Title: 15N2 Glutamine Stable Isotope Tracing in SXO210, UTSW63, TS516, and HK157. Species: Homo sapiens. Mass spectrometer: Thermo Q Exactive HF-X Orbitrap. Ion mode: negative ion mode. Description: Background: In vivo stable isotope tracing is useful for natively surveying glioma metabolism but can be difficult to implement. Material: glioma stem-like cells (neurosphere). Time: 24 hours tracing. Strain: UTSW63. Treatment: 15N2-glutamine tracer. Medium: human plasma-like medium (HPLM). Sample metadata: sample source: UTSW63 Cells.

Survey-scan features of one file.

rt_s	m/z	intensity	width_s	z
772	325.161	3.4e4	9	-
773	224.836	6.0e4	21	-
773	94.030	3.1e4	58	-
774	187.097	4.0e4	41	-
775	309.916	4.2e4	50	-
775	113.061	3.1e4	99	-
777	141.020	3.8e4	42	-
778	227.913	9.6e4	32	-
779	110.940	1.9e5	46	-
779	286.912	1.2e5	110	-
779	209.934	5.8e4	134	-
780	76.970	1.2e5	28	-
780	220.037	3.1e4	19	-
781	391.919	3.2e4	22	-
782	136.943	3.4e5	39	-
784	211.939	8.6e4	42	-
785	73.018	3.8e4	166	-
786	140.986	6.5e4	61	-
786	96.977	4.6e4	46	-
787	119.010	5.9e4	166	-
787	116.071	4.1e4	132	-
788	410.928	6.8e4	105	-
789	76.970	1.2e5	60	-
789	194.909	5.9e4	43	-
789	94.998	3.3e4	58	-
791	588.817	4.3e4	155	-
791	146.966	4.2e4	95	-
793	510.876	5.4e4	115	-
793	334.969	5.1e4	37	-
794	224.835	5.8e4	42	-
794	160.999	3.8e4	28	-
794	193.026	3.7e4	29	-
794	504.879	3.1e4	16	-
795	117.055	3.4e4	131	-
796	135.945	5.2e5	61	-
796	490.840	7.4e4	147	-
796	488.905	4.2e4	126	-
796	233.978	3.1e4	15	-
798	494.866	4.2e4	86	-
799	384.893	3.3e4	22	-
801	194.856	3.4e4	18	-
801	116.905	3.3e4	49	-
801	154.966	3.1e4	18	-
802	224.837	4.9e4	28	-
802	101.080	3.8e4	60	-
805	135.045	3.4e4	112	-
806	221.018	4.2e4	11	-
806	330.929	3.9e4	105	-
806	125.024	3.3e4	50	-
807	173.000	3.7e4	105	-
807	116.952	3.5e4	74	-
808	255.107	5.9e4	26	-
808	292.916	3.2e4	93	-
808	374.961	3.1e4	71	-
809	131.082	5.4e4	21	-
809	194.910	5.2e4	48	-
809	371.880	5.2e4	41	-
810	208.934	5.0e5	135	-
810	178.972	4.6e4	22	-
812	261.036	3.3e4	8	-
813	238.891	1.5e5	11	-
813	119.059	5.3e4	87	-
814	223.020	1.0e5	249	-
814	154.966	3.4e4	23	-
814	172.916	3.3e4	75	-
814	230.051	3.2e4	47	-
815	293.958	3.9e4	96	-
815	384.893	3.2e4	58	-
816	194.903	7.5e4	22	-
816	234.921	4.3e4	56	-
817	409.898	3.7e4	60	-
817	141.013	3.6e4	84	-
817	193.026	3.4e4	13	-
819	294.993	4.3e4	68	-
819	101.042	3.4e4	27	-
820	390.888	3.8e4	138	-
821	396.889	5.5e4	118	-
821	408.891	4.8e4	91	-
821	214.926	3.9e4	110	-
821	129.038	3.0e4	18	-
822	99.020	3.7e4	98	-
822	169.098	3.5e4	172	-
823	526.848	4.4e4	97	-
823	654.846	3.5e4	83	-
824	141.048	3.9e4	15	-
826	412.862	6.8e4	82	-
826	194.910	4.5e4	25	-
826	285.989	3.3e4	71	-
826	98.949	3.1e4	21	-
827	292.904	5.4e4	132	-
827	185.082	3.4e4	151	-
828	414.888	3.4e4	133	-
829	352.925	1.2e5	141	-
829	168.949	3.2e4	30	-
830	162.982	4.4e4	109	-
831	117.019	2.1e5	105	-
833	96.977	4.7e4	50	-
833	119.011	4.7e4	48	-
833	534.887	4.1e4	29	-
833	173.001	3.4e4	15	-
834	288.909	5.4e4	124	-
834	146.024	3.1e4	7	-
835	372.878	4.0e4	139	-
835	215.980	3.6e4	106	-
836	151.061	9.2e4	282	-
836	556.869	6.8e4	153	-
836	140.986	5.6e4	48	-
836	456.857	3.6e4	9	-
837	135.945	5.0e5	30	-
837	408.899	1.8e5	130	-
837	178.972	5.7e4	22	-
837	141.048	5.3e4	85	-
837	119.037	4.1e4	8	-
837	199.134	3.5e4	70	-
837	89.026	3.4e4	128	-
840	452.884	4.3e4	88	-
840	432.898	3.6e4	130	-
840	141.020	3.3e4	15	-
841	332.950	4.8e4	77	-
841	454.873	4.6e4	55	-
841	378.932	3.2e4	76	-
842	196.970	1.3e5	118	-
842	276.943	3.6e4	46	-
843	89.024	5.0e5	143	-
843	256.991	3.6e5	151	-
843	370.935	7.7e4	64	-
843	550.861	4.8e4	50	-
843	305.023	4.5e4	34	-
843	181.018	3.4e4	50	-
843	339.200	3.3e4	26	-
843	466.869	3.2e4	110	-
843	594.825	3.0e4	57	-
844	159.066	3.7e4	148	-
844	274.893	3.5e4	16	-
845	250.947	5.7e5	159	-
845	310.914	2.6e5	178	-
845	474.866	9.2e4	168	-
845	196.904	3.7e4	30	-
845	120.035	3.5e4	74	-
847	172.970	4.0e5	140	-
847	217.029	1.9e5	23	-
847	330.921	1.4e5	124	-
847	312.911	4.6e4	15	-
847	179.009	4.2e4	69	-
848	389.891	6.7e4	103	-
848	297.153	3.7e4	108	-
849	251.947	7.4e4	70	-
849	120.972	6.2e4	100	-
850	139.007	6.4e4	58	-
852	214.981	4.5e5	139	-
852	155.004	7.1e4	28	-
852	178.972	4.3e4	5	-
852	146.025	3.0e4	14	-
854	388.891	2.5e5	185	-
854	141.048	4.0e4	25	-
854	354.921	3.4e4	46	-
854	87.047	3.0e4	29	-
855	222.028	1.1e5	116	-
855	470.894	7.9e4	153	-
855	234.999	5.3e4	40	-
855	224.836	5.1e4	12	-
855	102.056	3.4e4	15	-
856	124.040	1.2e5	182	-
856	157.006	3.6e4	9	-
857	252.944	4.9e4	60	-
857	118.993	3.9e4	19	-
857	129.038	3.1e4	34	-
858	99.006	5.4e5	18	-
858	434.928	5.8e4	104	-
858	164.035	3.8e4	36	-
858	193.026	3.6e4	28	-
859	119.011	3.7e4	21	-
859	118.009	3.6e4	12	-
861	215.033	6.0e5	24	-
861	154.960	2.4e5	142	-
861	217.029	1.8e5	12	-
861	232.937	1.5e5	141	-
861	392.917	9.9e4	139	-
861	430.860	6.7e4	64	-
861	109.942	4.1e4	99	-
861	101.079	3.4e4	22	-
861	173.000	3.3e4	28	-
862	329.924	1.8e5	136	-
862	194.909	4.0e4	11	-
862	73.041	3.7e4	48	-
862	94.030	3.4e4	53	-
863	76.970	1.0e5	28	-
863	238.993	5.3e4	53	-
863	352.883	4.3e4	56	-
863	138.007	3.9e4	25	-
863	141.020	3.0e4	13	-
864	292.958	2.4e5	131	-
864	210.931	2.0e5	138	-
864	180.017	1.2e5	109	-
864	484.879	6.9e4	35	1
864	263.035	6.3e4	110	-
864	154.966	3.2e4	20	-
865	177.040	4.7e4	25	-
865	178.972	4.2e4	13	-
865	504.879	3.0e4	13	-
866	115.015	3.2e4	26	-
868	94.993	5.0e5	133	-
868	370.881	2.3e5	183	-
868	85.999	3.5e4	20	-
868	378.932	3.1e4	6	-
869	135.945	5.4e5	20	-
869	201.025	2.5e5	378	-
869	128.010	1.2e5	10	-
869	274.947	6.7e4	113	-
869	140.986	4.7e4	19	-
869	361.007	4.0e4	15	-
869	566.840	4.0e4	19	-
869	191.023	3.9e4	18	-
869	219.006	3.8e4	15	-
869	131.071	3.3e4	73	-
869	87.020	3.0e4	40	-
870	121.031	1.1e5	216	-
870	299.002	6.2e4	116	-
870	132.982	4.0e4	53	-
870	237.091	3.7e4	141	-
875	92.011	4.8e5	10	-
875	169.992	2.5e5	4	-
878	76.988	3.3e5	16	-
878	73.029	2.9e5	9	-
878	385.109	2.1e5	5	-
878	384.829	2.0e5	4	-
878	85.004	8.2e4	15	-
879	94.980	2.9e5	6	-
879	384.956	1.8e5	10	-
879	73.017	9.4e4	9	-
879	384.990	8.6e4	9	-
879	224.835	6.4e4	5	-
879	384.932	5.2e4	7	-
879	225.007	3.2e4	9	-
881	83.025	7.1e4	16	-
883	168.949	4.1e5	7	-
883	169.030	3.9e5	7	-
883	149.009	8.2e4	9	-
883	167.020	6.9e4	6	-
883	385.013	4.4e4	10	-
883	121.066	4.0e4	6	-
883	109.040	3.1e4	11	-
889	169.030	3.9e5	7	-
889	385.112	2.3e5	7	-
889	168.983	1.3e5	18	-
889	168.996	5.3e4	8	-
889	371.065	3.6e4	5	-
889	239.129	3.5e4	12	-
889	384.998	3.4e4	7	-
889	223.090	3.2e4	15	-
897	76.970	6.1e4	22	-
897	385.024	4.1e4	25	-
899	101.061	5.3e5	5	-
899	168.976	1.3e5	14	-
899	384.927	5.5e4	13	-
901	168.970	5.5e4	9	-
903	74.025	5.2e4	29	-
903	315.075	3.6e4	26	-
903	97.041	3.0e4	12	-
904	384.829	4.5e5	18	-
904	385.109	3.9e5	7	-
904	384.956	3.0e5	13	-
904	402.084	1.3e5	13	-
904	198.056	5.1e4	8	-
904	396.003	5.0e4	7	-
904	166.040	4.6e4	15	-
904	74.991	3.9e4	14	-
904	242.060	3.6e4	15	-
904	298.046	3.5e4	16	-
904	143.107	3.4e4	18	-
904	476.103	3.4e4	22	-
905	111.006	6.6e4	13	-
905	356.979	6.1e4	8	-
905	241.063	5.4e4	6	-
906	384.834	3.0e5	8	-
906	238.992	4.0e4	9	-
908	385.114	3.0e5	8	-
909	169.001	9.7e4	13	-
910	224.837	6.0e4	10	-
911	168.984	4.8e5	21	-
911	384.958	3.8e5	18	-
911	385.014	8.4e4	21	-
911	168.979	7.5e4	5	-
911	239.127	4.5e4	24	-
911	403.084	4.1e4	23	-
911	194.905	3.7e4	16	-
915	169.030	6.2e5	12	-
924	168.973	1.0e5	16	-
926	237.080	4.5e5	9	1
926	270.078	2.2e5	9	-
926	78.919	1.5e5	8	-
926	197.058	1.1e5	9	-
926	314.078	8.6e4	8	-
926	238.080	8.1e4	8	-
926	111.006	7.5e4	10	-
926	220.147	5.0e4	8	-
926	112.985	4.9e4	12	-
926	71.014	4.1e4	13	-
927	196.984	4.2e5	9	-
927	313.078	4.0e5	9	-
927	297.047	2.8e5	9	-
927	96.244	1.9e5	10	-
927	362.969	1.3e5	9	-
927	96.245	1.1e5	10	-
927	116.997	1.0e5	9	-
927	225.007	8.9e4	10	-
927	371.065	8.8e4	8	-
927	221.049	8.7e4	9	-
927	74.991	8.6e4	6	-
927	184.984	8.1e4	10	-
927	93.018	7.9e4	8	-
927	129.055	6.7e4	10	-
927	85.029	6.3e4	9	-
927	300.890	5.1e4	12	-
927	151.051	4.9e4	8	-
927	386.114	4.4e4	8	-
929	98.025	6.2e5	9	-
929	91.022	4.9e5	9	-
929	84.009	4.5e5	9	-
929	92.025	3.9e5	9	-
929	149.009	2.5e5	9	-
929	74.025	2.2e5	9	-
929	137.035	1.6e5	9	-
929	80.917	1.5e5	8	-
929	232.924	1.4e5	6	-
929	224.833	1.4e5	6	-
929	148.051	1.3e5	8	-
929	72.009	1.2e5	8	-
929	334.974	1.2e5	8	-
929	400.966	1.2e5	8	-
929	75.962	1.1e5	9	-
929	152.046	1.0e5	8	-
929	93.009	1.0e5	10	-
929	127.015	9.8e4	12	-
929	138.031	9.6e4	8	-
929	121.066	8.9e4	9	-
929	150.030	8.5e4	8	-
929	147.030	6.8e4	10	-
929	121.040	6.3e4	8	-
929	113.060	5.5e4	7	-
929	124.040	5.5e4	10	-
929	141.030	5.1e4	8	-
929	99.045	5.0e4	10	-
929	135.020	4.8e4	7	-
929	315.075	4.0e4	6	-
929	141.019	3.4e4	9	-
930	384.832	5.6e5	7	1
930	92.011	5.1e5	9	-
930	385.115	4.5e5	10	1
930	85.004	2.7e5	9	-
930	111.020	2.4e5	9	-
930	75.009	2.0e5	9	-
930	125.035	1.9e5	8	-
930	134.036	1.8e5	8	-
930	72.993	1.7e5	8	-
930	121.029	9.8e4	9	-
930	126.019	9.1e4	8	-
930	109.004	7.6e4	8	-
930	110.024	6.9e4	8	-
930	178.062	6.8e4	8	-
930	129.019	6.3e4	10	-
930	239.063	5.6e4	6	-
930	93.001	4.5e4	8	-
930	112.040	4.3e4	9	-
930	198.126	3.9e4	8	-
930	162.067	3.4e4	7	-
930	226.987	3.3e4	9	-
930	77.590	3.2e4	10	-
931	73.017	4.2e5	8	-
931	86.025	3.3e5	9	-
931	164.061	2.3e5	12	-
931	82.030	2.2e5	8	-
931	99.020	1.9e5	8	-
931	169.001	1.9e5	6	-
931	108.020	1.8e5	9	-
931	246.981	1.7e5	9	-
931	167.020	1.5e5	9	-
931	110.036	1.1e5	8	-
931	100.004	1.0e5	8	-
931	124.051	9.1e4	8	-
931	100.040	7.6e4	6	-
931	356.979	7.5e4	7	-
931	284.267	6.9e4	13	-
931	145.052	6.9e4	6	-
931	346.974	6.4e4	8	-
931	222.966	6.3e4	9	-
931	129.030	6.2e4	9	-
931	166.062	5.8e4	8	-
931	157.087	5.5e4	10	-
931	300.891	5.4e4	12	-
931	163.100	4.1e4	10	-
931	120.020	4.1e4	7	-
931	81.046	3.8e4	8	-
931	163.023	3.6e4	12	-
931	126.905	3.3e4	10	-
931	135.045	3.0e4	12	-
932	94.993	5.9e5	7	-
932	91.030	4.1e5	8	-
932	96.009	2.9e5	9	-
932	107.025	2.3e5	8	-
